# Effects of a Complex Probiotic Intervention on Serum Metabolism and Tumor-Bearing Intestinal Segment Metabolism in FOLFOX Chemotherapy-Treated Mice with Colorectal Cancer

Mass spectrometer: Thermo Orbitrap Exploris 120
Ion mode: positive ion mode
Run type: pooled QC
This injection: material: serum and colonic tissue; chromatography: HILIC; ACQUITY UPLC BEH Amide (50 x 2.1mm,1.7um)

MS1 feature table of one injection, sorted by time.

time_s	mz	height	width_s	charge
148	398.230	3.3e5	4	-
148	286.036	3.2e5	3	-
148	314.181	3.1e5	3	-
148	345.213	3.1e5	6	-
148	384.141	3.1e5	4	-
148	118.065	3.0e5	7	-
148	399.260	2.6e5	5	-
148	256.129	2.4e5	10	-
148	103.054	1.8e6	3	-
148	410.411	1.4e6	3	1
148	149.060	1.3e6	3	-
148	85.076	9.6e5	11	-
148	264.054	7.2e5	4	-
148	199.001	6.8e5	19	-
148	371.124	6.5e5	3	-
148	128.095	5.9e5	10	-
148	373.281	5.2e5	3	-
148	225.123	4.6e5	9	-
148	332.181	4.5e5	3	-
148	159.113	3.4e5	11	-
148	156.149	2.9e5	17	-
148	159.088	2.4e5	9	-
148	429.270	2.4e5	7	-
149	585.340	2.5e6	3	1
149	188.176	2.4e6	32	1
149	205.061	1.7e6	13	-
149	567.190	1.7e6	3	-
149	555.293	1.4e6	3	-
149	589.172	1.3e6	3	1
149	146.165	1.2e6	17	-
149	605.146	1.1e6	3	-
149	410.189	9.4e5	3	-
149	573.303	7.7e5	3	-
149	192.102	6.6e5	3	-
149	153.054	6.2e5	3	-
149	738.382	6.1e5	3	-
149	191.081	4.9e5	7	-
149	358.036	4.5e5	4	-
149	607.321	4.4e5	3	-
149	153.041	4.3e5	3	-
149	147.113	4.0e5	8	-
149	395.142	3.0e5	3	-
149	114.091	2.9e5	11	-
149	192.123	2.6e5	33	-
149	342.152	2.4e5	3	-
149	383.085	2.4e5	3	-
150	158.117	2.7e6	4	-
150	274.212	1.9e6	5	1
150	408.395	1.1e6	3	-
150	215.139	9.9e5	5	-
150	314.207	9.3e5	4	-
150	595.286	6.5e5	3	-
150	636.387	6.5e5	3	-
150	359.229	5.2e5	5	-
150	320.175	4.6e5	3	-
150	484.229	3.3e5	4	-
150	244.000	3.1e5	5	-
150	156.077	3.0e5	9	-
150	266.088	2.8e5	12	-
150	420.090	2.7e5	6	-
150	559.324	2.4e6	3	-
150	332.101	1.6e6	3	-
150	198.974	1.4e6	3	-
150	133.099	1.4e6	4	-
150	85.028	1.4e6	3	-
150	316.127	1.3e6	3	-
150	596.356	1.3e6	3	-
150	335.128	1.1e6	3	-
150	85.030	9.9e5	3	-
150	581.307	8.3e5	3	-
150	326.193	7.9e5	3	1
150	270.110	6.8e5	4	-
150	252.102	6.3e5	5	-
150	248.043	6.3e5	3	-
150	214.948	6.2e5	5	-
150	360.177	5.3e5	3	-
150	230.070	5.3e5	5	-
150	304.044	5.2e5	7	-
150	337.139	5.1e5	3	-
150	426.029	5.1e5	3	-
150	258.054	4.1e5	6	-
150	313.036	3.9e5	6	-
150	236.124	3.8e5	5	-
150	319.151	3.5e5	4	-
150	275.010	3.4e5	4	-
150	379.171	3.4e5	4	-
150	376.154	3.3e5	3	-
150	758.569	2.7e5	5	-
150	134.114	2.7e5	3	-
150	482.066	2.5e5	3	-
150	266.053	2.5e5	5	-
150	299.031	2.4e5	7	-
151	223.108	3.3e6	3	1
151	173.081	1.9e6	3	-
151	255.119	1.6e6	5	-
151	264.126	1.5e6	3	-
151	342.169	1.4e6	3	1
151	146.060	1.4e6	3	-
151	254.136	1.3e6	3	-
151	159.092	1.3e6	3	-
151	345.187	1.2e6	3	-
151	170.060	1.1e6	3	-
151	320.127	1.0e6	4	-
151	384.395	7.9e5	3	-
151	349.101	7.3e5	3	-
151	173.128	6.1e5	3	-
151	271.097	5.8e5	3	-
151	446.203	5.7e5	3	-
151	416.261	5.5e5	3	-
151	71.049	4.8e5	3	-
151	176.066	4.8e5	5	-
151	365.078	4.6e5	3	-
151	144.081	4.2e5	3	-
151	228.027	3.7e5	8	-
151	352.977	3.3e5	3	-
151	760.584	3.3e5	6	1
151	249.061	3.1e5	3	-
151	350.171	2.9e5	3	-
151	288.070	2.9e5	6	-
151	419.279	2.9e5	3	-
151	136.118	2.6e5	3	-
151	439.169	2.6e5	3	-
151	782.569	2.4e5	5	-
151	230.922	2.4e5	4	-
152	209.092	3.5e6	3	1
152	290.196	1.4e6	3	-
152	142.134	1.4e6	4	-
152	192.065	1.3e6	3	-
152	221.095	1.2e6	3	-
152	207.079	1.2e6	4	-
152	430.265	1.0e6	3	-
152	74.071	9.1e5	5	-
152	214.092	8.9e5	5	-
152	237.160	8.2e5	3	-
152	403.144	7.1e5	3	-
152	203.150	5.3e5	4	-
152	125.107	4.7e5	3	-
152	182.081	4.6e5	3	-
152	373.256	3.4e5	2	-
152	300.191	3.3e5	7	-
152	174.055	3.1e5	3	-
152	258.137	3.0e5	4	-
152	398.205	2.8e5	5	-
152	231.091	2.4e5	5	-
152	202.107	1.7e6	3	-
152	322.107	1.0e6	3	-
152	184.097	6.9e5	3	-
152	256.118	5.0e5	4	-
152	373.182	4.6e5	3	-
152	206.064	2.4e5	12	-
153	191.150	1.7e6	3	-
153	302.111	9.6e5	4	-
153	275.244	7.7e5	2	-
153	318.085	7.4e5	3	-
153	127.123	5.1e5	8	-
153	299.091	4.3e5	3	-
154	144.102	2.2e6	3	-
154	349.233	2.2e6	2	-
154	247.176	2.0e6	3	-
154	266.203	1.4e6	3	-
154	130.086	7.2e5	3	-
154	128.146	6.7e5	3	-
154	216.170	5.5e5	3	-
154	241.103	4.5e5	5	-
154	202.155	3.3e5	3	-
154	338.147	2.4e5	5	-
154	216.054	2.2e6	3	-
154	200.077	1.9e6	3	-
155	222.183	9.1e5	3	-
155	365.207	8.3e5	3	-
155	247.202	8.1e5	3	-
155	423.287	4.0e5	5	-
157	394.114	1.0e6	4	-
157	416.261	3.0e5	3	-
157	162.076	2.6e5	3	-
158	87.100	6.9e5	5	-
158	205.044	6.3e5	5	-
158	342.170	4.8e5	3	-
158	378.137	4.5e5	5	-
158	134.106	3.7e5	2	-
158	296.218	3.3e5	3	-
158	307.122	3.2e5	7	-
158	133.099	2.9e5	3	-
158	490.187	2.6e5	3	-
158	243.183	1.6e6	5	-
158	221.018	3.9e5	8	-
158	397.271	3.4e5	6	-
158	258.093	2.7e5	7	-
158	252.048	2.6e5	9	-
158	283.129	2.6e5	4	-
158	147.117	2.5e5	13	-
158	277.101	2.4e5	8	-
159	236.074	6.6e5	6	-
159	665.305	3.9e5	3	-
160	328.152	7.1e5	3	-
160	294.145	4.7e5	3	-
160	237.090	3.6e5	3	-
160	223.084	2.7e5	8	-
160	179.005	1.2e6	3	-
160	104.091	5.2e5	3	-
